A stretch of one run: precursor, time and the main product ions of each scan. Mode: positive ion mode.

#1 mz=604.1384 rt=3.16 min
(82.0727,12), (84.1063,16), (110.0416,10), (112.0541,9), (119.0828,12),
(135.0285,14), (152.0550,100), (171.1006,13), (197.0303,9), (204.0497,9),
(217.0967,9), (268.9898,9), (402.2551,11), (410.0512,23)

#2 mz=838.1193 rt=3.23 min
(144.0810,17), (145.0841,2), (171.0876,1), (217.0976,33), (218.1013,4),
(540.0029,2), (622.0289,100), (623.0307,16), (624.0333,2)

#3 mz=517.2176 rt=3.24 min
(130.0659,3), (132.0807,2), (143.0728,1), (144.0806,100), (145.0833,17),
(146.0853,2), (156.0751,2), (171.0918,2), (173.1033,2), (174.1100,1),
(188.0708,2), (217.0972,77), (218.1003,11), (219.1021,2)

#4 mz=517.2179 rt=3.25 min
(86.0265,1), (118.0890,2), (132.0750,2), (143.0755,2), (144.0808,100),
(145.0842,13), (148.0587,2), (171.0902,4), (173.1074,3), (188.0666,4),
(217.0973,69), (218.1013,11), (219.1076,3), (252.0898,2)

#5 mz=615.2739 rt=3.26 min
(97.0284,10), (112.0538,8), (136.0590,11), (144.0808,100), (145.0839,22),
(152.0532,11), (168.0409,8), (173.1102,8), (180.0883,8), (188.0776,8),
(217.0958,80), (218.0968,16), (315.1123,8), (514.0684,8)

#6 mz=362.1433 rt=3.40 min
(85.0282,4), (107.0480,25), (119.0496,7), (135.0437,100), (136.0476,16),
(137.0588,10), (138.0596,4), (145.0489,10), (163.0390,67), (164.0445,5),
(181.0497,40), (182.0486,13), (201.0065,7), (227.1187,5)

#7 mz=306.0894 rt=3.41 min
(86.1012,7), (93.0662,7), (97.0332,9), (97.0538,9), (110.0747,8),
(119.0357,21), (120.0818,7), (136.0619,100), (137.0438,6), (137.0633,26),
(146.0703,9), (163.0450,7), (167.0364,10), (186.0217,10)

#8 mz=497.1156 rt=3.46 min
(136.0617,100), (137.0623,12), (142.0902,11), (167.0328,42), (168.0419,10),
(175.0531,13), (177.0341,34), (184.0943,10), (231.0461,11), (259.1088,12),
(261.1270,10), (292.0909,11), (335.0908,10), (348.0728,16)

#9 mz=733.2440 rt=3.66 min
(145.0762,31), (145.1035,11), (147.0433,30), (169.1389,12), (170.0614,38),
(170.0930,15), (188.0703,100), (189.0754,18), (195.0127,45), (200.0618,19),
(217.0923,15), (261.0843,20), (293.0962,12), (622.0201,29)

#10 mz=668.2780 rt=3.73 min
(123.0434,7), (167.0341,14), (209.0450,6), (222.1130,45), (293.1860,71),
(294.1902,14), (317.0650,100), (318.0693,23), (335.0749,13), (479.1177,8),
(531.3173,51), (532.3176,18), (533.3216,6), (625.1751,10)

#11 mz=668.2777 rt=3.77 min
(139.0418,16), (167.0326,32), (181.0583,34), (222.1113,76), (223.1128,18),
(266.1598,18), (293.1866,89), (294.1868,23), (317.0648,100), (318.0678,29),
(335.0762,28), (531.3139,75), (532.3134,26), (625.1722,30)

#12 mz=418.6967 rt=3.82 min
(110.0727,8), (123.0440,11), (139.0385,7), (175.1309,6), (179.0164,13),
(181.0855,7), (208.0962,46), (209.0995,16), (222.1123,25), (223.1149,9),
(254.1021,100), (255.1058,39), (293.1852,9), (317.0651,7)

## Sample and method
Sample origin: Solanum tuberosum
Mass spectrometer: maXis Impact
Study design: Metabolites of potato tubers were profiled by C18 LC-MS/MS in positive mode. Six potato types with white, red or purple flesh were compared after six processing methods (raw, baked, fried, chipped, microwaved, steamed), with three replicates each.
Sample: treatment: Microwaved; method: C18 reversed-phase, positive polarity, maXis Impact; flesh color: Purple; material: potato tuber; strain: Purple Majesty
Study: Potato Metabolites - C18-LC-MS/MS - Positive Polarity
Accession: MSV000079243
